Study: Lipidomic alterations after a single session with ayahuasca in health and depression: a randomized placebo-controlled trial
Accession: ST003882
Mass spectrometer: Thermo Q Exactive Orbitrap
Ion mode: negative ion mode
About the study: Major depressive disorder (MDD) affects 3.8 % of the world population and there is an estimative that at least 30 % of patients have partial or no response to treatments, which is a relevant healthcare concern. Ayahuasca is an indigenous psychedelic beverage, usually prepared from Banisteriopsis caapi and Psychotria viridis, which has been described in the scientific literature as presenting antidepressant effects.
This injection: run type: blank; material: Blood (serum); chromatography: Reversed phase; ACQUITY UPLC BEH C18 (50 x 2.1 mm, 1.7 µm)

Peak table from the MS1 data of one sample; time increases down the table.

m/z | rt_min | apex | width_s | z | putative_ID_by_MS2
716.589 | 11.21 | 8.4e5 | 17 | - |
577.593 | 11.21 | 6.4e5 | 9 | 1 |
591.608 | 11.22 | 6.4e5 | 9 | - |
1004.555 | 11.22 | 4.5e5 | 16 | - |
980.564 | 11.22 | 4.3e5 | 14 | - |
925.578 | 11.22 | 4.0e5 | 16 | - |
985.598 | 11.23 | 9.1e5 | 17 | 1 |
961.552 | 11.23 | 4.7e5 | 13 | 1 |
801.807 | 11.23 | 4.7e5 | 11 | 1 |
199.046 | 11.25 | 5.0e5 | 65 | - |
306.027 | 11.25 | 3.8e5 | 46 | - |
592.612 | 11.25 | 3.6e5 | 5 | - |
926.580 | 11.27 | 4.6e5 | 14 | - |
799.553 | 11.27 | 4.4e5 | 20 | - |
928.600 | 11.29 | 1.4e6 | 17 | - |
895.638 | 11.29 | 7.4e5 | 13 | 1 |
979.603 | 11.29 | 6.1e5 | 10 | 1 |
775.613 | 11.30 | 6.4e7 | 18 | 1 |
778.588 | 11.30 | 1.4e7 | 21 | 1 |
751.569 | 11.30 | 8.9e6 | 16 | 1 |
901.586 | 11.30 | 1.9e6 | 14 | 1 |
963.552 | 11.30 | 3.5e5 | 15 | 1 |
925.631 | 11.31 | 4.8e6 | 16 | 1 |
829.585 | 11.31 | 1.6e6 | 16 | 1 |
715.586 | 11.31 | 1.6e6 | 13 | - |
803.645 | 11.31 | 1.6e6 | 19 | - |
865.607 | 11.31 | 9.7e5 | 14 | - |
866.610 | 11.31 | 8.5e5 | 10 | - |
619.640 | 11.31 | 7.0e5 | 6 | 1 |
438.967 | 11.31 | 5.1e5 | 43 | - |
849.632 | 11.31 | 4.6e5 | 11 | - |
761.598 | 11.33 | 1.8e6 | 21 | 1 |
929.604 | 11.33 | 1.0e6 | 14 | 1 |
857.616 | 11.33 | 8.6e5 | 13 | 1 |
841.590 | 11.35 | 4.9e5 | 18 | 1 |
633.656 | 11.36 | 6.1e5 | 8 | 1 |
806.619 | 11.36 | 4.5e5 | 18 | - |
850.633 | 11.36 | 3.8e5 | 16 | - |
804.647 | 11.38 | 1.0e6 | 17 | 1 |
699.615 | 11.39 | 4.1e5 | 15 | - |
661.687 | 11.41 | 4.5e5 | 8 | - |
521.530 | 11.41 | 3.6e5 | 14 | - |
675.702 | 11.43 | 4.1e5 | 8 | 1 |
421.300 | 11.45 | 9.1e5 | 112 | - |
197.049 | 11.47 | 1.2e7 | 135 | - |
703.734 | 11.47 | 3.7e5 | 8 | 1 |
393.268 | 11.57 | 7.5e5 | 88 | - |
475.255 | 11.63 | 4.0e5 | 84 | - |
331.140 | 11.64 | 5.9e5 | 111 | - |
415.234 | 11.64 | 5.5e5 | 74 | - |
431.229 | 11.68 | 5.6e5 | 100 | - |
185.082 | 11.72 | 5.7e5 | 125 | - |
686.569 | 11.72 | 5.0e5 | 98 | - |
283.155 | 11.72 | 3.8e5 | 55 | - |
187.098 | 11.75 | 4.2e5 | 118 | - |
345.192 | 11.76 | 4.4e5 | 70 | - |
389.218 | 11.76 | 3.9e5 | 49 | - |
171.139 | 11.77 | 2.4e6 | 158 | - |
279.918 | 11.77 | 1.1e6 | 4 | - |
283.192 | 11.77 | 6.1e5 | 105 | - |
359.208 | 11.77 | 5.0e5 | 69 | - |
287.187 | 11.77 | 3.6e5 | 111 | - |
383.280 | 11.78 | 3.6e5 | 70 | - |
359.171 | 11.80 | 6.7e5 | 91 | - |
313.239 | 11.81 | 3.8e5 | 113 | - |
297.244 | 11.83 | 2.0e6 | 100 | - |
255.197 | 11.83 | 1.6e6 | 103 | - |
345.156 | 11.83 | 6.4e5 | 92 | - |
271.119 | 11.83 | 6.2e5 | 103 | - |
325.311 | 11.83 | 4.4e5 | 77 | - |
419.228 | 11.83 | 4.0e5 | 57 | - |
415.197 | 11.83 | 3.8e5 | 100 | - |
143.108 | 11.84 | 2.1e6 | 360 | - | C8H15O2-
365.267 | 11.84 | 1.8e6 | 129 | - |
255.124 | 11.84 | 4.1e5 | 84 | - |
371.171 | 11.84 | 3.9e5 | 96 | - |
461.240 | 11.84 | 3.7e5 | 92 | - |
401.218 | 11.86 | 5.4e5 | 95 | - |
361.224 | 11.86 | 4.1e5 | 84 | - |
211.134 | 11.86 | 3.9e5 | 44 | - |
341.270 | 11.86 | 3.5e5 | 125 | - |
333.192 | 11.86 | 3.5e5 | 86 | - |
281.249 | 11.87 | 9.2e5 | 97 | - |
241.145 | 11.87 | 5.7e5 | 113 | - |
445.244 | 11.87 | 4.3e5 | 85 | - |
229.144 | 11.87 | 3.8e5 | 102 | - |
301.202 | 11.87 | 3.7e5 | 100 | - |
417.323 | 11.88 | 4.1e5 | 60 | - |
241.108 | 11.89 | 9.3e5 | 95 | - |
271.228 | 11.89 | 6.2e5 | 74 | - |
185.118 | 11.89 | 5.1e5 | 99 | - |
239.129 | 11.89 | 4.4e5 | 92 | - |
257.212 | 11.89 | 3.8e5 | 99 | - |
345.228 | 11.90 | 4.4e5 | 44 | - |
366.271 | 11.90 | 4.1e5 | 85 | - |
297.280 | 11.92 | 6.0e5 | 84 | - |
327.254 | 11.92 | 5.9e5 | 84 | - |
186.114 | 11.93 | 5.3e5 | 111 | - |
405.268 | 11.93 | 5.2e5 | 75 | - |
173.118 | 11.93 | 4.1e5 | 94 | - |
269.212 | 11.94 | 8.5e5 | 88 | - |
155.071 | 11.94 | 7.4e5 | 92 | - |
403.234 | 11.94 | 4.2e5 | 45 | - |
293.176 | 11.95 | 1.5e6 | 111 | - |
683.595 | 11.95 | 8.4e5 | 99 | - |
373.187 | 11.95 | 7.0e5 | 102 | - |
411.348 | 11.95 | 5.0e5 | 37 | - |
242.221 | 11.95 | 4.8e5 | 68 | - |
459.260 | 11.95 | 4.4e5 | 86 | - |
199.170 | 11.96 | 1.9e6 | 116 | - | C12H23O2-
185.028 | 11.96 | 1.7e6 | 118 | - | C8H9O3S-
213.186 | 11.96 | 1.3e6 | 99 | - |
407.187 | 11.96 | 9.9e5 | 114 | - |
317.161 | 11.96 | 7.4e5 | 100 | - |
192.139 | 11.96 | 6.7e5 | 97 | - |
243.160 | 11.96 | 5.5e5 | 101 | - |
381.263 | 11.96 | 4.5e5 | 103 | - |
155.108 | 11.96 | 4.2e5 | 82 | - |
417.212 | 11.98 | 9.7e5 | 111 | - |
387.203 | 11.98 | 6.8e5 | 71 | - |
339.327 | 11.98 | 5.0e5 | 82 | - |
343.176 | 11.98 | 4.3e5 | 71 | - |
429.213 | 11.98 | 3.9e5 | 45 | - |
158.127 | 11.98 | 3.7e5 | 131 | - |
303.145 | 11.98 | 3.7e5 | 80 | - |
273.135 | 11.99 | 8.3e5 | 121 | - |
113.061 | 11.99 | 4.9e5 | 102 | - |
433.208 | 11.99 | 4.0e5 | 81 | - |
343.212 | 11.99 | 3.8e5 | 55 | - |
371.208 | 12.00 | 3.9e5 | 81 | - |
256.236 | 12.01 | 2.5e6 | 111 | - |
299.150 | 12.01 | 7.3e5 | 106 | - |
242.176 | 12.02 | 5.0e5 | 116 | - |
465.431 | 12.02 | 4.8e5 | 85 | - |
215.165 | 12.02 | 4.4e5 | 74 | - |
317.197 | 12.02 | 4.4e5 | 75 | - |
347.171 | 12.02 | 4.1e5 | 70 | - |
341.233 | 12.02 | 3.9e5 | 85 | - |
339.290 | 12.04 | 9.5e5 | 90 | 1 |
375.203 | 12.04 | 5.7e5 | 61 | - |
283.264 | 12.05 | 1.8e7 | 118 | 1 |
255.233 | 12.05 | 1.5e7 | 111 | - |
213.150 | 12.05 | 1.7e6 | 98 | - |
337.236 | 12.05 | 1.2e6 | 126 | - |
329.161 | 12.05 | 6.9e5 | 77 | - |
403.197 | 12.05 | 5.3e5 | 69 | - |
298.247 | 12.05 | 4.8e5 | 70 | - |
227.129 | 12.05 | 4.4e5 | 105 | - |
660.553 | 12.05 | 3.7e5 | 45 | - |
209.969 | 12.07 | 3.9e5 | 103 | - |
381.338 | 12.08 | 9.1e5 | 87 | 1 |
178.124 | 12.10 | 5.7e5 | 102 | - |
313.165 | 12.11 | 9.6e5 | 108 | - |
259.119 | 12.11 | 5.5e5 | 113 | - |
227.165 | 12.11 | 5.0e5 | 81 | - |
301.129 | 12.11 | 4.4e5 | 56 | - |
229.181 | 12.11 | 4.2e5 | 41 | - |
228.205 | 12.12 | 5.1e5 | 65 | - |
363.203 | 12.12 | 4.4e5 | 89 | - |
361.187 | 12.12 | 4.3e5 | 90 | - |
285.207 | 12.13 | 5.8e5 | 93 | - |
301.166 | 12.13 | 4.8e5 | 95 | - |
285.271 | 12.13 | 3.9e5 | 77 | - |
217.108 | 12.14 | 5.9e5 | 123 | - |
333.156 | 12.14 | 5.8e5 | 84 | - |
369.301 | 12.14 | 5.7e5 | 90 | - |
341.196 | 12.14 | 5.5e5 | 87 | - |
659.550 | 12.16 | 7.5e5 | 115 | - |
357.192 | 12.16 | 5.6e5 | 101 | - |
257.103 | 12.16 | 4.6e5 | 113 | - |
199.134 | 12.17 | 4.3e5 | 64 | - |
144.045 | 12.18 | 6.3e5 | 119 | - |
305.161 | 12.18 | 3.9e5 | 85 | - |
287.114 | 12.18 | 3.8e5 | 118 | - |
433.244 | 12.19 | 3.6e5 | 78 | - |
225.114 | 12.20 | 4.6e5 | 99 | - |
299.259 | 12.22 | 2.9e6 | 108 | 1 |
326.188 | 12.22 | 2.7e6 | 111 | - |
241.217 | 12.22 | 2.4e6 | 123 | - | C15H29O2-
269.249 | 12.22 | 1.5e6 | 105 | - |
423.384 | 12.22 | 6.5e5 | 88 | - |
299.186 | 12.22 | 4.9e5 | 99 | - |
413.221 | 12.22 | 4.1e5 | 93 | - |
185.155 | 12.24 | 8.8e5 | 111 | - |
303.181 | 12.24 | 3.6e5 | 61 | - |
227.202 | 12.25 | 2.8e6 | 111 | - | C14H27O2-
201.113 | 12.25 | 7.6e5 | 117 | - |
421.203 | 12.25 | 5.7e5 | 101 | - |
389.182 | 12.25 | 5.0e5 | 95 | - |
409.164 | 12.25 | 3.9e5 | 62 | - |
309.174 | 12.25 | 3.8e5 | 91 | - |
257.140 | 12.26 | 7.0e5 | 109 | - |
259.155 | 12.26 | 6.1e5 | 87 | - |
325.238 | 12.26 | 4.1e5 | 94 | - |
129.056 | 12.28 | 1.2e6 | 120 | - | C6H9O3-
375.166 | 12.29 | 4.3e5 | 101 | - |
215.129 | 12.30 | 4.0e5 | 83 | - |
275.150 | 12.36 | 5.1e5 | 87 | - |
311.296 | 12.36 | 4.6e5 | 61 | - |
393.171 | 12.37 | 1.1e6 | 122 | - |
